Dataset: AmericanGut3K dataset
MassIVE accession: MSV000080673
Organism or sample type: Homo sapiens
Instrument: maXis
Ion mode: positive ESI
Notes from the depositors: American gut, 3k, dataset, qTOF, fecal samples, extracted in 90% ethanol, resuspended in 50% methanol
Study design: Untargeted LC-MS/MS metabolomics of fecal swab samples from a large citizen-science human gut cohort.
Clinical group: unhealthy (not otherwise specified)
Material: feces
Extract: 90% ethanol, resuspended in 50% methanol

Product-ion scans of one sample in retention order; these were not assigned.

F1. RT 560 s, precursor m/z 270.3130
(113.132,3)|(116.105,2)|(159.048,3)|(193.088,4)|(230.145,2)|(243.193,5)|(270.314,100)

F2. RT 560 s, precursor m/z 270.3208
(85.102,69)|(99.118,64)|(101.070,89)|(189.108,92)|(191.143,100)|(230.135,78)|(233.031,50)|(233.231,64)|(239.898,61)|(243.083,64)|(253.097,92)

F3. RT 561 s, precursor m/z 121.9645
(121.073,10)|(121.966,100)|(122.073,8)|(122.092,7)

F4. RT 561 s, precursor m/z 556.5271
(87.043,52)|(118.095,24)|(124.087,86)|(175.141,30)|(268.265,22)|(336.032,23)|(387.133,25)|(445.130,26)|(536.306,27)|(538.520,100)|(538.556,44)|(553.346,24)|(554.376,82)|(554.872,63)

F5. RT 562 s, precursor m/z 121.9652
(95.060,5)|(121.965,100)

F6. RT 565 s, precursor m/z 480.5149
(90.974,3)|(98.985,9)|(125.084,4)|(133.082,6)|(183.193,3)|(221.186,4)|(228.234,4)|(242.284,5)|(256.263,7)|(313.208,4)|(364.893,4)|(386.793,3)|(427.238,4)|(480.517,100)

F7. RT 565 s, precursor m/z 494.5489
(98.984,88)|(155.059,51)|(158.960,59)|(160.079,49)|(197.157,51)|(229.227,55)|(236.088,49)|(271.203,61)|(326.886,59)|(367.799,55)|(435.359,63)|(492.550,100)|(492.895,49)|(492.943,61)

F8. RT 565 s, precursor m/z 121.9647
(95.049,5)|(121.965,100)

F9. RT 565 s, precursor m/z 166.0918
(83.058,3)|(85.042,3)|(124.087,100)|(125.067,4)|(125.088,17)|(148.088,7)|(150.060,4)

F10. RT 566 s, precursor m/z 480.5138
(98.981,6)|(133.088,3)|(139.145,3)|(171.092,4)|(184.181,2)|(189.163,3)|(244.924,3)|(256.269,4)|(257.266,4)|(283.268,3)|(284.292,3)|(435.795,2)|(443.437,4)|(480.516,100)

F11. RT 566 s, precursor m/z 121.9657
(80.940,3)|(121.966,100)

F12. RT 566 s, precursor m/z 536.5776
(99.082,7)|(133.097,7)|(165.113,7)|(225.044,13)|(233.027,9)|(250.116,9)|(256.257,8)|(282.281,73)|(283.282,11)|(299.275,7)|(299.311,10)|(531.966,8)|(534.582,10)|(536.584,100)

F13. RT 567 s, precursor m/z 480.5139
(116.992,3)|(118.115,2)|(174.025,2)|(176.972,2)|(199.099,3)|(226.212,2)|(228.236,3)|(228.267,2)|(256.257,5)|(275.182,2)|(311.145,2)|(414.925,2)|(425.836,3)|(480.516,100)

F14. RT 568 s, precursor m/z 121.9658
(111.239,6)|(121.965,100)

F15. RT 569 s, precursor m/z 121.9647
(80.940,5)|(103.953,4)|(121.965,100)

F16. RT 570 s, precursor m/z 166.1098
(84.063,3)|(111.054,3)|(124.087,100)|(125.070,6)|(125.093,6)|(149.069,4)|(150.083,3)|(150.105,3)

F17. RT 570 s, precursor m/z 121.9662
(82.066,3)|(84.061,2)|(121.965,100)

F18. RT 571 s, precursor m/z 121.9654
(121.088,3)|(121.966,100)|(122.095,6)

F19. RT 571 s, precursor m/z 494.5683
(87.038,2)|(98.985,2)|(158.962,4)|(242.282,5)|(271.256,3)|(275.181,3)|(307.358,3)|(329.218,3)|(435.361,3)|(437.205,2)|(477.420,2)|(491.357,2)|(492.548,5)|(494.567,100)

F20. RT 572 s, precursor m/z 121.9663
(82.062,3)|(100.945,2)|(121.965,100)

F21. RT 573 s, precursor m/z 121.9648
(108.941,3)|(121.965,100)

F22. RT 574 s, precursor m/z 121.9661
(82.556,5)|(121.965,100)

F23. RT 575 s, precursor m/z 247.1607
(124.087,100)|(125.084,13)|(148.088,5)|(149.072,5)|(162.914,6)|(165.111,5)|(207.118,9)|(207.135,9)

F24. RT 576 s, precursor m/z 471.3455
(80.944,43)|(83.084,53)|(110.075,55)|(156.912,47)|(339.108,47)|(369.262,68)|(373.195,47)|(466.532,43)|(468.318,47)|(468.407,55)|(468.538,100)|(469.326,81)|(469.389,57)|(469.434,45)

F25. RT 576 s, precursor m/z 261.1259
(90.976,13)|(148.085,7)|(158.961,5)|(191.970,5)|(261.129,100)

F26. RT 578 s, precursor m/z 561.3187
(98.982,6)|(107.087,6)|(124.084,7)|(290.825,6)|(299.142,7)|(310.315,13)|(327.889,7)|(355.157,6)|(515.327,9)|(516.320,6)|(544.557,9)|(559.381,100)|(559.517,32)|(561.322,71)

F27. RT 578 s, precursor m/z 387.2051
(196.088,20)|(218.059,37)|(245.983,29)|(251.002,21)|(259.934,21)|(271.282,37)|(293.200,26)|(299.065,23)|(309.109,21)|(341.191,73)|(342.202,22)|(385.258,100)|(385.287,66)|(385.424,32)

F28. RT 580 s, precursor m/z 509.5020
(88.076,19)|(131.962,18)|(226.223,19)|(254.250,72)|(255.247,23)|(281.291,27)|(282.246,17)|(282.277,76)|(299.310,25)|(311.295,18)|(443.040,14)|(507.004,16)|(507.330,43)|(509.509,100)

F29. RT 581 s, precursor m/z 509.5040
(253.262,23)|(254.217,8)|(254.249,100)|(255.250,7)|(271.268,8)|(281.293,38)|(282.277,76)|(283.281,21)|(299.304,24)|(371.111,7)|(467.404,6)|(506.341,7)|(507.328,8)|(509.506,92)

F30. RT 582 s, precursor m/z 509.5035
(107.968,6)|(206.883,8)|(253.265,6)|(254.248,100)|(255.256,8)|(256.826,8)|(271.276,30)|(281.291,24)|(282.276,36)|(283.283,17)|(310.310,16)|(466.391,7)|(507.294,8)|(509.509,79)

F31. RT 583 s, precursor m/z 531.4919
(101.073,5)|(190.019,9)|(223.208,5)|(226.946,3)|(321.240,4)|(328.976,3)|(361.993,4)|(491.195,4)|(526.857,4)|(528.977,3)|(529.375,15)|(529.508,4)|(529.562,6)|(531.490,100)

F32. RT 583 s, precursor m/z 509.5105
(216.926,19)|(243.137,18)|(254.249,81)|(255.255,16)|(271.275,28)|(275.132,16)|(282.281,100)|(283.170,19)|(283.278,92)|(299.303,48)|(400.982,17)|(493.395,17)|(506.337,23)|(507.444,22)

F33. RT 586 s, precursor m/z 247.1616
(80.947,15)|(87.977,10)|(107.966,6)|(109.100,8)|(124.086,100)|(125.086,8)|(148.087,6)|(165.113,6)|(189.109,5)|(201.113,5)|(206.140,5)

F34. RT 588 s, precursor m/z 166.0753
(83.060,13)|(124.087,100)|(125.069,4)|(125.091,5)|(148.085,7)

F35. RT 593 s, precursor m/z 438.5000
(83.012,7)|(99.116,5)|(100.982,5)|(124.939,6)|(138.064,5)|(156.994,6)|(173.020,5)|(175.034,5)|(213.097,5)|(234.221,6)|(267.179,6)|(322.026,5)|(403.207,8)|(438.502,100)

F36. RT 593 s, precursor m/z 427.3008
(90.978,17)|(104.011,4)|(215.089,4)|(231.208,4)|(233.035,3)|(233.124,7)|(245.082,5)|(293.068,5)|(293.867,4)|(358.960,7)|(365.191,4)|(425.204,8)|(425.333,4)|(427.302,100)

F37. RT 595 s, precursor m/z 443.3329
(107.967,41)|(163.000,51)|(184.890,43)|(200.062,45)|(207.132,84)|(259.072,61)|(294.984,47)|(315.021,45)|(372.962,41)|(378.023,41)|(386.990,51)|(440.438,37)|(440.503,78)|(441.350,100)

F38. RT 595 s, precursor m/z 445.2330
(82.943,6)|(149.135,4)|(178.131,5)|(200.957,6)|(236.057,7)|(342.192,8)|(347.231,4)|(361.025,4)|(382.312,5)|(399.233,5)|(427.230,5)|(443.302,37)|(443.333,46)|(445.238,100)

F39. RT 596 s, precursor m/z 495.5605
(85.103,35)|(90.978,100)|(158.960,41)|(168.036,39)|(175.157,36)|(205.083,35)|(330.088,40)|(438.232,35)|(448.229,41)|(457.348,42)|(492.531,33)|(493.221,70)|(493.528,55)|(493.558,84)

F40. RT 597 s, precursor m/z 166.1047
(80.947,3)|(83.060,16)|(108.043,5)|(122.117,6)|(123.094,6)|(124.087,100)|(125.081,11)|(126.063,5)|(135.958,5)|(148.084,3)|(149.074,3)

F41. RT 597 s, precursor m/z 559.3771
(176.068,8)|(212.042,9)|(282.965,9)|(283.152,12)|(286.982,11)|(311.136,10)|(345.766,10)|(459.923,11)|(474.937,9)|(474.974,9)|(507.341,15)|(556.464,11)|(557.404,13)|(559.379,100)

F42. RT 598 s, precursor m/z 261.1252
(80.947,5)|(90.977,13)|(110.062,6)|(125.082,7)|(191.902,9)|(209.917,7)|(261.129,100)

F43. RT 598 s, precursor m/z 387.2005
(80.947,10)|(140.977,6)|(147.003,9)|(170.028,9)|(235.132,6)|(252.883,9)|(295.180,6)|(303.145,6)|(341.191,48)|(342.188,8)|(345.001,7)|(385.265,16)|(385.291,20)|(387.199,100)

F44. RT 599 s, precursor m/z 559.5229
(90.978,61)|(145.084,40)|(158.963,69)|(233.914,43)|(281.039,36)|(283.043,37)|(355.295,54)|(435.102,51)|(469.316,44)|(488.797,46)|(500.921,43)|(515.310,74)|(557.435,100)|(557.583,60)

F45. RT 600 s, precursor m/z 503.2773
(173.050,8)|(219.152,9)|(241.100,6)|(277.260,8)|(370.034,6)|(399.234,6)|(415.229,6)|(457.284,9)|(493.313,6)|(500.748,7)|(501.289,6)|(501.332,14)|(501.377,14)|(503.280,100)

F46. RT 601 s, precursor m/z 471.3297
(190.020,11)|(226.947,9)|(253.254,10)|(269.051,8)|(299.274,15)|(335.054,8)|(359.102,9)|(365.147,8)|(412.185,11)|(468.533,9)|(468.572,14)|(469.330,12)|(469.428,13)|(471.328,100)

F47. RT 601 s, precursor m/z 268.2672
(85.100,79)|(97.104,79)|(132.986,47)|(157.024,55)|(226.255,100)

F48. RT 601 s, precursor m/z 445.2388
(80.945,9)|(190.099,6)|(251.229,6)|(336.979,5)|(341.177,6)|(359.030,8)|(399.240,32)|(443.179,5)|(443.293,42)|(443.332,40)|(445.245,100)

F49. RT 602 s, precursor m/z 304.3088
(91.057,52)|(104.007,50)|(113.058,50)|(134.094,60)|(147.010,90)|(151.010,46)|(159.068,50)|(170.026,52)|(171.026,40)|(190.019,68)|(212.232,100)|(242.159,50)|(302.271,56)|(302.309,76)

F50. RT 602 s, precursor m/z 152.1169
(84.051,25)|(111.082,37)|(123.063,32)|(125.066,33)|(135.085,41)|(152.114,100)

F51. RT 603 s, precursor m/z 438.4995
(85.101,4)|(98.986,17)|(134.989,5)|(137.129,4)|(190.020,5)|(214.251,5)|(226.949,4)|(233.033,3)|(244.043,4)|(319.151,4)|(395.134,6)|(421.344,3)|(436.253,3)|(438.503,100)

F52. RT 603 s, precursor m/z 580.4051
(87.977,10)|(117.090,11)|(226.946,19)|(228.166,11)|(285.092,10)|(296.352,9)|(355.099,12)|(432.379,9)|(463.436,11)|(562.735,9)|(563.391,14)|(577.370,10)|(578.547,10)|(580.397,100)

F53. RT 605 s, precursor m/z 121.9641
(80.935,1)|(121.965,100)

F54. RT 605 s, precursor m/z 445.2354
(90.978,7)|(107.970,9)|(177.159,5)|(226.955,4)|(242.932,4)|(243.945,5)|(349.178,6)|(377.040,5)|(387.165,6)|(399.216,5)|(402.267,5)|(443.288,25)|(443.327,35)|(445.238,100)

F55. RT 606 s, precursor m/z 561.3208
(87.043,6)|(87.977,9)|(90.978,7)|(249.137,7)|(333.986,6)|(347.725,8)|(472.265,8)|(515.307,8)|(555.470,7)|(558.491,7)|(559.309,9)|(559.382,100)|(559.513,28)|(561.325,100)

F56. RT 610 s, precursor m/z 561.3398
(151.007,4)|(170.028,4)|(217.079,5)|(226.947,9)|(289.759,5)|(310.307,12)|(479.328,5)|(499.233,4)|(500.961,5)|(515.313,14)|(518.483,4)|(558.450,8)|(559.375,100)|(559.518,26)

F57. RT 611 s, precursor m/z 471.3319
(90.959,5)|(90.978,6)|(97.064,5)|(141.068,6)|(147.011,4)|(235.912,5)|(257.997,5)|(276.039,6)|(283.174,5)|(295.875,5)|(304.983,4)|(386.982,4)|(468.414,11)|(471.327,100)

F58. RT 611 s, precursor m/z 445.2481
(80.946,19)|(87.043,16)|(88.037,15)|(157.859,19)|(168.031,17)|(174.048,17)|(297.992,17)|(306.939,15)|(375.217,26)|(404.970,19)|(409.225,20)|(442.403,22)|(443.292,82)|(443.336,100)

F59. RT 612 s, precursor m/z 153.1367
(112.064,8)|(126.065,8)|(135.054,6)|(153.136,100)

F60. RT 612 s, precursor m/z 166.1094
(80.949,3)|(83.060,21)|(84.042,4)|(106.905,4)|(124.088,100)|(125.082,8)|(126.085,7)|(133.076,4)|(138.101,4)|(147.086,5)|(148.087,6)

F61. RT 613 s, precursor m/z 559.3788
(173.128,4)|(283.132,5)|(302.281,5)|(357.196,4)|(385.229,6)|(416.232,7)|(423.258,4)|(457.266,6)|(515.323,5)|(518.993,5)|(536.388,7)|(543.274,6)|(557.498,5)|(559.379,100)

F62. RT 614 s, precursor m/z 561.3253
(95.048,4)|(177.109,5)|(190.020,4)|(223.953,4)|(328.223,6)|(335.196,4)|(344.233,4)|(385.236,4)|(399.240,4)|(427.326,5)|(515.316,6)|(559.384,80)|(559.512,27)|(561.322,100)

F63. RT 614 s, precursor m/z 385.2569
(80.950,23)|(82.944,14)|(117.091,25)|(139.055,20)|(216.909,21)|(230.113,19)|(287.154,20)|(309.130,18)|(325.063,13)|(341.017,15)|(341.196,24)|(366.348,14)|(383.278,100)|(385.255,96)

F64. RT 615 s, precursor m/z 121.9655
(83.058,2)|(121.966,100)

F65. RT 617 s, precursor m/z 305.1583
(90.977,6)|(113.062,9)|(151.014,7)|(168.037,21)|(170.029,7)|(190.016,13)|(205.134,6)|(217.100,5)|(268.728,5)|(299.765,8)|(303.111,7)|(303.139,4)|(303.312,5)|(305.156,100)

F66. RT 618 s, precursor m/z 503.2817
(114.057,6)|(147.012,7)|(162.997,6)|(305.290,6)|(315.994,6)|(338.073,6)|(351.202,7)|(437.203,7)|(457.275,15)|(472.918,7)|(501.344,16)|(501.377,19)|(501.502,11)|(503.281,100)

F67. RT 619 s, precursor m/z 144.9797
(121.965,100)|(131.962,12)|(144.981,41)

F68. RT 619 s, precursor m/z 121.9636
(115.926,3)|(121.965,100)

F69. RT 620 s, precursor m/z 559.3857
(81.042,7)|(87.044,13)|(105.004,6)|(161.121,9)|(164.919,7)|(203.111,7)|(213.116,6)|(307.086,6)|(343.060,8)|(457.283,10)|(515.320,14)|(521.260,8)|(556.488,6)|(559.379,100)

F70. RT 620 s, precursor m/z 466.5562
(88.114,64)|(90.975,39)|(91.053,41)|(158.963,48)|(162.997,41)|(194.102,36)|(203.193,50)|(229.002,44)|(230.983,36)|(254.984,45)|(300.176,37)|(334.165,37)|(417.002,39)|(464.302,100)

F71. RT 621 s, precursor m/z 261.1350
(90.974,11)|(106.009,7)|(117.050,4)|(126.026,3)|(138.078,6)|(202.133,6)|(244.000,5)|(261.131,100)

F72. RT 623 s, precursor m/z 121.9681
(80.939,1)|(121.966,100)

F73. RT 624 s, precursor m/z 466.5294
(151.013,7)|(152.961,7)|(158.961,8)|(214.251,6)|(223.947,6)|(226.947,11)|(228.200,7)|(230.981,11)|(300.956,7)|(342.210,6)|(354.965,6)|(407.197,8)|(423.186,6)|(466.532,100)

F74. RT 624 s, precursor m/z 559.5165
(177.023,5)|(218.915,4)|(373.987,4)|(493.123,4)|(515.321,5)|(540.924,4)|(542.503,3)|(549.314,3)|(556.432,5)|(556.549,5)|(557.235,4)|(557.438,4)|(557.566,4)|(559.524,100)

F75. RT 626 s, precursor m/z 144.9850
(121.965,100)|(123.964,3)|(131.962,12)|(144.981,31)

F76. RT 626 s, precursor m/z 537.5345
(168.038,9)|(169.089,4)|(255.266,4)|(281.295,21)|(282.277,76)|(283.278,16)|(299.307,29)|(300.310,12)|(301.022,4)|(327.350,4)|(336.804,4)|(469.201,4)|(534.308,3)|(537.538,100)

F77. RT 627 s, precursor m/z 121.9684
(103.954,1)|(121.965,100)

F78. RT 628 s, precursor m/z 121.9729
(83.051,100)|(103.954,96)

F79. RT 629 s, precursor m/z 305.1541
(87.977,12)|(90.976,6)|(91.050,13)|(114.061,5)|(168.033,10)|(169.042,7)|(170.029,6)|(183.003,7)|(190.018,25)|(212.237,9)|(285.117,5)|(289.125,8)|(303.118,7)|(305.156,100)
